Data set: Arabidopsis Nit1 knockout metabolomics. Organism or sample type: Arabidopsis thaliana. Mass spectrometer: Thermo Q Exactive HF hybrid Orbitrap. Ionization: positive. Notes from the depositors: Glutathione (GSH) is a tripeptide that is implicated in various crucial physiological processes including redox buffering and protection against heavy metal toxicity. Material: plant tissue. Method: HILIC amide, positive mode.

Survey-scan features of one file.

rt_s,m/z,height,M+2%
313,506.166,2.7e6,5
313,341.135,5.7e5,-
314,214.102,7.3e5,-
314,275.111,6.0e5,-
314,388.161,5.1e5,-
315,520.340,4.8e6,-
315,73.065,1.4e6,-
315,85.029,6.8e5,-
315,102.128,3.9e6,-
315,153.128,2.7e6,-
315,162.095,2.0e6,-
315,368.228,9.8e5,-
315,145.050,8.5e5,-
315,219.059,6.3e5,-
315,166.073,6.0e5,-
315,97.029,5.6e5,-
316,205.043,3.6e6,-
316,117.057,2.7e6,-
316,177.048,2.1e6,-
316,319.145,1.6e6,-
316,505.182,1.2e6,-
316,147.055,1.1e6,-
316,189.048,9.2e5,-
316,145.052,7.2e5,-
316,479.079,3.4e6,10
316,513.133,1.8e6,-
316,99.778,8.2e5,-
316,77.039,6.1e5,-
316,448.182,3.5e6,5
316,558.191,2.9e6,-
316,470.145,1.8e6,4
316,202.180,1.8e6,-
316,458.239,1.6e6,-
316,381.112,1.1e6,-
316,314.181,7.4e5,-
316,508.154,6.0e5,-
317,269.102,2.9e6,-
317,259.123,6.5e5,-
317,195.065,5.5e5,-
318,324.148,2.6e6,5
318,421.131,5.4e5,-
318,428.160,5.2e5,-
319,129.102,2.1e6,-
319,507.272,2.0e6,-
319,489.262,1.0e6,-
319,148.061,7.9e5,-
319,263.070,5.8e5,-
319,208.083,3.8e6,8
319,370.136,2.9e6,8
319,66.116,1.3e6,-
319,190.072,5.5e5,-
320,254.085,1.7e6,2
320,416.137,1.5e6,-
320,68.130,1.2e6,-
320,132.048,1.2e6,-
320,84.126,7.1e5,-
321,538.165,1.1e6,-
321,520.340,2.6e6,-
321,367.079,1.3e6,-
321,464.213,7.8e5,-
322,485.142,1.1e6,-
322,366.127,7.0e5,-
322,559.310,5.4e5,-
322,469.168,5.3e5,-
323,507.272,1.3e6,-
323,489.262,7.9e5,-
323,127.073,7.7e5,-
323,303.105,2.1e6,-
323,319.079,1.9e6,6
323,298.150,1.5e6,-
323,548.312,7.3e5,-
323,101.060,5.2e5,-
324,277.104,9.3e5,-
324,134.081,1.8e6,-
324,99.055,1.5e6,-
324,81.045,6.9e5,-
324,382.207,6.1e5,-
324,214.080,8.1e5,-
325,310.147,3.3e6,5
325,496.340,2.6e6,-
325,220.108,1.6e6,-
325,528.181,1.0e6,-
325,305.117,9.4e5,-
325,366.128,8.1e5,-
326,518.325,2.4e6,-
326,191.049,2.2e6,4
326,275.110,9.5e5,-
326,376.161,8.1e5,-
326,90.091,1.7e6,-
326,127.123,1.3e6,-
327,163.133,2.2e6,-
327,77.039,5.6e5,-
327,179.110,4.7e6,4
327,118.032,3.1e6,-
327,102.128,3.1e6,-
327,118.065,3.1e6,-
327,104.107,3.1e6,-
327,402.122,3.0e6,-
327,240.069,2.4e6,-
327,129.102,2.4e6,-
327,146.083,1.7e6,-
327,103.054,1.6e6,-
327,366.178,1.6e6,-
327,357.104,1.4e6,-
327,807.345,1.2e6,13
327,531.129,1.1e6,-
327,92.037,9.6e5,-
327,234.124,9.0e5,-
327,390.213,8.2e5,-
327,720.126,7.0e5,-
327,440.078,6.5e5,-
327,499.106,6.0e5,-
327,399.216,5.6e5,-
328,270.155,1.9e6,-
328,341.163,1.8e6,-
328,253.128,1.4e6,-
328,556.240,1.0e6,-
328,93.070,5.9e5,-
328,126.066,1.4e6,-
328,552.208,1.3e6,-
328,488.140,6.4e5,-
329,279.120,1.2e6,-
329,120.066,9.4e5,-
329,131.064,8.4e5,-
329,460.145,6.8e5,-
329,736.318,5.9e5,-
329,72.081,5.2e5,-
329,122.068,3.6e6,-
329,387.148,1.7e6,-
329,96.081,1.1e6,-
329,458.239,9.0e5,-
329,414.162,7.6e5,-
330,160.076,2.0e6,-
330,91.054,1.9e6,-
330,699.197,1.7e6,-
330,225.076,9.3e5,-
330,105.070,6.4e5,-
330,478.293,5.9e5,-
330,89.526,2.6e6,-
330,307.177,2.5e6,-
330,130.065,1.9e6,-
330,441.100,8.7e5,-
330,397.165,7.2e5,-
330,321.109,4.4e6,-
330,146.064,3.7e6,-
330,96.081,3.1e6,-
330,175.039,2.9e6,-
330,453.104,2.5e6,12
330,147.044,2.5e6,-
330,340.079,2.4e6,-
330,89.528,1.7e6,-
330,119.049,1.5e6,-
330,436.077,1.2e6,-
330,394.076,7.3e5,-
330,378.102,6.4e5,-
331,229.107,6.3e5,-
331,145.050,5.4e5,-
331,77.039,6.2e5,-
332,148.079,4.1e6,-
332,84.081,3.3e6,-
332,310.132,1.5e6,-
332,395.131,1.4e6,-
332,339.071,5.7e5,-
332,385.125,3.7e6,-
332,647.272,1.4e6,-
332,488.141,9.3e5,-
332,191.143,7.1e5,-
332,467.203,6.5e5,-
332,434.202,5.1e5,-
333,74.071,4.2e6,-
333,156.113,3.7e6,-
333,84.081,3.3e6,-
333,406.171,1.2e6,-
333,440.131,6.3e5,-
333,466.293,5.9e5,-
334,427.101,9.0e5,-
334,84.045,7.8e5,-
334,94.759,5.4e5,-
334,411.127,5.2e5,-
334,400.134,5.1e5,-
334,74.071,4.1e6,-
334,102.128,2.8e6,-
334,104.107,1.9e6,-
334,235.100,9.2e5,-
335,214.033,5.9e5,-
335,130.098,2.0e6,-
337,229.107,1.0e6,-
337,69.290,9.3e5,-
337,145.050,6.4e5,-
337,69.291,6.3e5,-
337,287.110,3.3e6,-
337,368.192,3.0e6,-
337,303.084,2.7e6,6
337,129.102,2.4e6,-
338,389.121,8.4e5,-
338,373.147,6.8e5,-
338,233.112,5.1e5,-
338,102.128,2.5e6,-
338,190.098,1.7e6,-
338,104.107,1.6e6,-
